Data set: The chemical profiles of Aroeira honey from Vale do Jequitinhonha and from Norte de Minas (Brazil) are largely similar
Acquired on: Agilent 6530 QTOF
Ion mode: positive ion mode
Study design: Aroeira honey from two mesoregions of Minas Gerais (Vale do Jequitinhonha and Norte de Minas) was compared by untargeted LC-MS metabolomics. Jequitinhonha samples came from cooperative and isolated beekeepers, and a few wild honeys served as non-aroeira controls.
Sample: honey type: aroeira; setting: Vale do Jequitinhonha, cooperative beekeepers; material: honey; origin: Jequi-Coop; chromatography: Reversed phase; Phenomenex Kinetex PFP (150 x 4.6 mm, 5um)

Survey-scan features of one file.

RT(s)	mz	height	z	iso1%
659	197.121	1.0e3	-	-
659	325.103	3.0e3	-	-
659	245.117	1.8e3	-	-
659	405.170	1.2e3	-	-
659	221.116	9.5e2	-	-
660	335.138	1.2e3	-	-
660	311.139	1.1e3	-	-
660	360.115	1.0e3	-	-
660	256.107	2.1e3	-	-
660	187.086	1.8e3	-	-
660	453.342	1.3e3	-	-
661	321.131	3.0e3	-	-
661	335.095	2.3e3	-	-
661	189.126	1.6e3	-	-
661	353.151	1.3e3	-	-
661	475.324	1.2e3	-	-
661	361.147	1.0e3	-	-
661	150.123	1.6e3	-	-
661	149.096	1.6e3	-	-
661	239.092	1.2e3	-	-
662	247.130	3.7e3	-	-
662	128.951	2.2e3	-	-
662	194.117	1.1e3	-	-
662	135.083	1.0e3	-	-
662	943.994	9.9e2	-	-
662	116.932	1.1e3	-	-
663	281.136	1.7e3	-	-
663	363.112	1.3e3	-	-
663	317.117	1.2e3	-	-
663	151.036	1.1e3	-	-
663	143.061	1.0e3	-	-
663	313.177	9.7e2	-	-
664	323.139	3.4e3	-	-
664	129.102	2.2e3	-	-
664	307.064	1.4e3	-	-
664	119.028	1.0e3	-	-
664	111.010	9.6e2	-	-
664	349.188	1.1e3	-	-
664	132.080	1.0e3	-	-
665	205.098	2.3e3	-	-
665	261.129	1.5e3	-	-
665	109.075	1.4e3	-	-
665	122.130	1.1e3	-	-
665	344.148	2.4e3	-	-
665	345.150	2.0e3	-	-
665	153.137	1.3e3	-	-
665	274.176	1.3e3	-	-
665	309.125	1.2e3	-	-
665	449.795	1.1e3	-	-
665	369.061	1.1e3	-	-
666	387.098	2.5e3	-	-
666	150.126	1.8e3	-	-
666	228.067	1.6e3	-	-
666	365.111	3.5e3	1	29
666	387.095	3.0e3	-	-
667	345.154	2.0e3	-	-
667	287.148	1.7e3	-	-
667	382.223	1.1e3	-	-
667	351.135	2.1e3	-	-
667	309.131	1.1e3	-	-
667	401.112	1.1e3	-	-
667	271.113	1.1e3	-	-
667	138.101	1.0e3	-	-
667	149.093	1.0e3	-	-
667	407.126	9.7e2	-	-
668	285.129	2.2e3	-	-
668	401.181	1.3e3	-	-
668	375.192	1.1e3	-	-
668	201.080	1.9e3	-	-
669	217.051	1.9e3	-	-
669	289.128	1.1e3	-	-
669	361.145	1.1e3	-	-
669	287.144	2.1e3	-	-
669	278.137	1.7e3	-	-
669	162.055	1.4e3	-	-
669	265.022	1.3e3	-	-
669	157.053	1.1e3	-	-
669	134.942	1.0e3	-	-
669	299.111	1.0e3	-	-
670	148.039	1.5e3	-	-
670	261.043	1.2e3	-	-
670	340.177	3.2e3	2	37
670	420.202	2.3e3	-	-
670	123.116	2.1e3	-	-
670	444.244	1.7e3	-	-
670	120.044	1.1e3	-	-
670	658.371	1.1e3	-	-
671	151.111	2.5e3	-	-
671	153.091	1.4e3	-	-
671	182.190	1.2e3	-	-
671	137.962	1.2e3	-	-
671	421.199	1.0e3	-	-
671	305.156	9.8e2	-	-
671	362.217	3.2e3	-	-
671	133.100	1.9e3	-	-
671	229.142	1.5e3	-	-
671	321.126	1.5e3	-	-
671	110.071	1.4e3	-	-
671	347.164	1.1e3	-	-
671	112.953	1.1e3	-	-
671	217.105	1.1e3	-	-
671	169.122	1.0e3	-	-
671	517.223	9.9e2	-	-
671	221.078	9.8e2	-	-
672	159.082	1.5e3	-	-
672	370.132	1.4e3	-	-
672	198.126	1.3e3	-	-
672	105.034	1.3e3	-	-
672	165.055	1.3e3	-	-
672	371.128	1.1e3	-	-
672	371.166	3.1e3	-	-
672	251.089	2.1e3	-	-
672	305.062	2.0e3	-	-
672	445.177	1.7e3	-	-
672	477.827	1.2e3	-	-
672	130.029	1.2e3	-	-
672	162.111	1.1e3	-	-
672	369.066	9.8e2	-	-
672	253.144	9.7e2	-	-
672	127.039	9.7e2	-	-
673	483.176	2.8e3	1	34
673	248.092	1.6e3	-	-
673	121.084	9.6e2	-	-
673	160.991	3.1e3	-	-
673	350.103	1.6e3	-	-
673	335.136	1.3e3	-	-
673	317.160	9.6e2	-	-
674	382.146	1.0e3	-	-
674	139.110	9.6e2	-	-
674	309.127	9.5e2	-	-
674	299.140	3.4e3	-	-
674	122.128	1.3e3	-	-
675	360.274	2.0e3	-	-
675	281.044	1.0e3	-	-
675	134.892	1.0e3	-	-
675	231.149	1.9e3	-	-
675	213.138	1.5e3	-	-
675	255.086	1.5e3	-	-
675	441.801	1.4e3	-	-
675	267.111	1.3e3	-	-
675	303.143	1.2e3	-	-
675	313.172	1.1e3	-	-
675	234.148	9.9e2	-	-
676	141.958	1.3e3	-	-
676	279.158	1.1e3	-	-
676	144.102	1.1e3	-	-
676	265.025	1.5e3	-	-
676	163.117	1.0e3	-	-
676	305.162	1.0e3	-	-
677	253.108	1.6e3	-	-
677	109.073	1.4e3	-	-
677	245.083	1.3e3	-	-
677	311.138	1.1e3	-	-
677	446.794	1.0e3	-	-
677	239.124	1.6e3	-	-
677	100.932	1.4e3	-	-
677	133.065	1.1e3	-	-
678	144.046	1.6e3	-	-
678	245.077	1.5e3	-	-
678	170.996	1.0e3	-	-
678	243.940	9.9e2	-	-
678	207.032	9.5e2	-	-
678	253.104	2.0e3	-	-
678	136.112	1.7e3	-	-
678	299.110	1.1e3	-	-
678	217.108	1.0e3	-	-
678	126.948	1.0e3	-	-
678	269.065	1.0e3	-	-
678	209.117	9.7e2	-	-
679	109.101	3.4e3	-	-
679	317.117	1.2e3	-	-
679	152.981	1.1e3	-	-
679	239.089	9.5e2	-	-
679	139.074	9.5e2	-	-
679	195.100	9.4e2	-	-
679	267.119	2.7e3	-	-
679	135.117	2.3e3	-	-
679	153.130	1.7e3	-	-
679	268.065	1.4e3	-	-
679	111.011	1.1e3	-	-
680	211.131	2.0e3	-	-
680	133.926	1.6e3	-	-
680	227.129	1.4e3	-	-
680	273.100	1.4e3	-	-
680	108.080	3.2e3	-	-
680	271.152	2.2e3	-	-
680	116.976	2.0e3	-	-
680	149.060	1.8e3	-	-
680	352.210	1.4e3	-	-
680	391.231	1.2e3	-	-
680	195.095	1.0e3	-	-
681	401.207	2.2e3	-	-
681	128.950	1.9e3	-	-
681	365.103	1.5e3	-	-
681	150.124	1.3e3	-	-
681	162.113	1.1e3	-	-
681	417.146	1.1e3	-	-
681	701.393	2.2e3	1	35
682	362.191	3.3e3	2	28
682	289.128	1.4e3	-	-
682	353.301	1.1e3	-	-
682	299.106	1.1e3	-	-
682	388.163	1.7e3	-	-
682	370.171	1.5e3	-	-
682	239.125	1.2e3	-	-
682	350.103	1.0e3	-	-
683	414.270	1.7e3	-	-
683	335.139	1.5e3	-	-
683	389.164	1.2e3	-	-
683	361.146	1.1e3	-	-
683	387.160	3.7e3	-	-
683	315.155	2.7e3	1	28
683	111.091	1.3e3	-	-
683	317.122	1.2e3	-	-
683	213.043	1.1e3	-	-
683	285.130	9.7e2	-	-
684	420.202	2.5e3	-	-
684	367.141	2.4e3	-	-
684	483.173	2.0e3	-	-
684	427.100	1.8e3	-	-
684	365.109	1.7e3	-	-
684	287.017	1.4e3	-	-
684	211.065	1.4e3	-	-
684	273.004	1.3e3	-	-
684	287.150	1.3e3	-	-
684	105.033	1.2e3	-	-
684	208.990	1.1e3	-	-
684	167.033	1.1e3	-	-
684	106.041	9.8e2	-	-
684	108.056	3.4e3	-	-
684	220.026	3.4e3	-	-
684	210.968	3.2e3	-	-
684	329.170	3.0e3	-	-
684	178.999	2.5e3	-	-
684	163.006	2.0e3	-	-
684	385.079	1.8e3	-	-
684	221.068	1.8e3	-	-
684	236.048	1.7e3	-	-
684	237.040	1.7e3	-	-
684	209.113	1.6e3	-	-
684	399.080	1.4e3	-	-
684	194.996	1.3e3	-	-
684	223.063	1.2e3	-	-
684	439.055	1.2e3	-	-
684	243.060	1.2e3	-	-
684	167.037	1.2e3	-	-
684	379.093	9.7e2	-	-
684	165.054	9.6e2	-	-
685	387.053	3.6e3	-	-
685	597.308	3.4e3	-	-
685	193.017	3.2e3	-	-
685	221.065	2.7e3	-	-
685	265.036	2.7e3	-	-
685	217.037	2.4e3	-	-
685	107.048	2.1e3	-	-
685	191.001	2.0e3	-	-
685	262.976	2.0e3	-	-
685	483.168	1.9e3	-	-
685	575.089	1.8e3	-	-
685	252.024	1.8e3	-	-
685	247.084	1.8e3	-	-
685	393.116	1.8e3	-	-
685	271.088	1.5e3	-	-
685	369.100	1.5e3	-	-
685	240.993	1.5e3	-	-
685	245.079	1.4e3	-	-
685	209.008	1.4e3	-	-
685	222.020	1.4e3	-	-
685	122.133	1.4e3	-	-
685	178.977	1.2e3	-	-
685	324.972	1.1e3	-	-
685	147.982	1.1e3	-	-
685	202.010	9.8e2	-	-
685	408.155	9.6e2	-	-
685	409.085	9.5e2	-	-
685	317.154	9.4e2	-	-
686	130.064	3.8e3	-	-
686	264.054	3.8e3	-	-
686	225.016	3.6e3	-	-
686	193.015	3.2e3	-	-
686	177.992	2.2e3	-	-
686	375.074	2.1e3	-	-
686	377.085	2.1e3	-	-
686	363.114	1.9e3	-	-
686	227.013	1.9e3	-	-
686	252.059	1.4e3	-	-
686	223.061	1.4e3	-	-
686	450.208	1.2e3	-	-
686	253.101	1.1e3	-	-
686	136.073	1.1e3	-	-
686	361.154	1.1e3	-	-
686	341.117	1.1e3	-	-
686	560.118	9.8e2	-	-
686	189.045	9.7e2	-	-
686	254.112	3.5e3	-	-
686	320.117	1.2e3	-	-
687	295.162	1.4e3	-	-
687	307.107	1.0e3	-	-
687	174.090	1.7e3	-	-
687	339.226	1.3e3	-	-
687	309.124	1.3e3	-	-
687	488.268	1.3e3	-	-
687	425.212	1.1e3	-	-
688	235.097	2.5e3	-	-
688	267.115	2.2e3	-	-
688	198.127	1.6e3	-	-
688	384.191	1.0e3	-	-
688	303.142	1.7e3	-	-
688	150.127	1.3e3	-	-
688	273.102	1.2e3	-	-
688	143.063	1.2e3	-	-
688	155.105	1.1e3	-	-
689	149.058	1.9e3	-	-
689	305.154	9.8e2	-	-
689	270.087	2.2e3	-	-
690	144.044	2.4e3	-	-
690	245.075	1.1e3	-	-
690	333.159	3.0e3	-	-
690	172.039	2.2e3	-	-
690	395.204	1.6e3	-	-
690	230.010	1.5e3	-	-
690	350.099	1.3e3	-	-
691	348.124	2.0e3	-	-
691	407.189	1.0e3	-	-
691	240.942	2.6e3	-	-
691	128.952	1.5e3	-	-
691	289.123	1.3e3	-	-
691	255.122	1.1e3	-	-
691	163.116	1.0e3	-	-
692	283.144	3.8e3	1	27
692	257.134	2.4e3	-	-
692	163.073	2.0e3	-	-
692	116.930	1.4e3	-	-
692	279.159	1.3e3	-	-
692	477.822	1.3e3	-	-
692	293.129	1.7e3	-	-
692	136.073	1.7e3	-	-
692	309.120	1.3e3	-	-
692	373.183	1.2e3	-	-
692	122.132	1.1e3	-	-
692	287.149	1.0e3	-	-
692	141.957	9.6e2	-	-
693	267.116	3.1e3	-	-
693	149.094	1.7e3	-	-
693	297.128	1.5e3	-	-
693	392.186	1.4e3	-	-
693	745.420	1.3e3	-	-
693	397.139	9.6e2	-	-
693	384.202	3.6e3	2	33
693	331.106	3.2e3	-	-
693	282.113	2.3e3	-	-
693	136.076	1.5e3	-	-
693	289.127	1.2e3	-	-
693	317.117	1.1e3	-	-
694	315.148	3.6e3	-	-
694	235.092	2.7e3	-	-
694	351.134	1.5e3	-	-
694	223.093	1.3e3	-	-
694	489.232	1.1e3	-	-
694	361.148	1.1e3	-	-
694	240.137	3.5e3	-	-
694	171.148	2.4e3	-	-
694	241.943	2.3e3	-	-
694	461.186	1.9e3	-	-
694	389.110	1.7e3	-	-
694	109.074	1.6e3	-	-
694	253.138	1.5e3	-	-
694	349.180	1.3e3	-	-
694	367.129	1.1e3	-	-
694	439.157	1.1e3	-	-
694	339.133	1.1e3	-	-
694	306.999	1.0e3	-	-
694	253.105	1.0e3	-	-
694	446.798	9.9e2	-	-
695	625.248	4.2e3	1	25
695	603.268	3.8e3	1	40
695	249.041	3.6e3	-	-
695	255.058	3.3e3	-	-
695	185.115	3.2e3	-	-
695	135.079	2.8e3	-	-
695	453.113	2.3e3	-	-
695	505.208	2.3e3	-	-
695	213.078	1.9e3	-	-
695	419.154	1.6e3	-	-
695	277.098	1.4e3	-	-
695	647.234	1.4e3	-	-
695	513.144	1.4e3	-	-
695	231.049	1.3e3	-	-
695	475.093	1.3e3	-	-
695	311.010	1.3e3	-	-
695	281.133	1.2e3	-	-
695	143.106	1.2e3	-	-
695	693.313	1.1e3	-	-
695	419.187	1.1e3	-	-
695	427.105	1.0e3	-	-
695	216.978	9.8e2	-	-
695	441.298	9.8e2	-	-
695	431.136	4.3e3	1	27
695	407.122	2.7e3	-	-
695	387.189	2.5e3	-	-
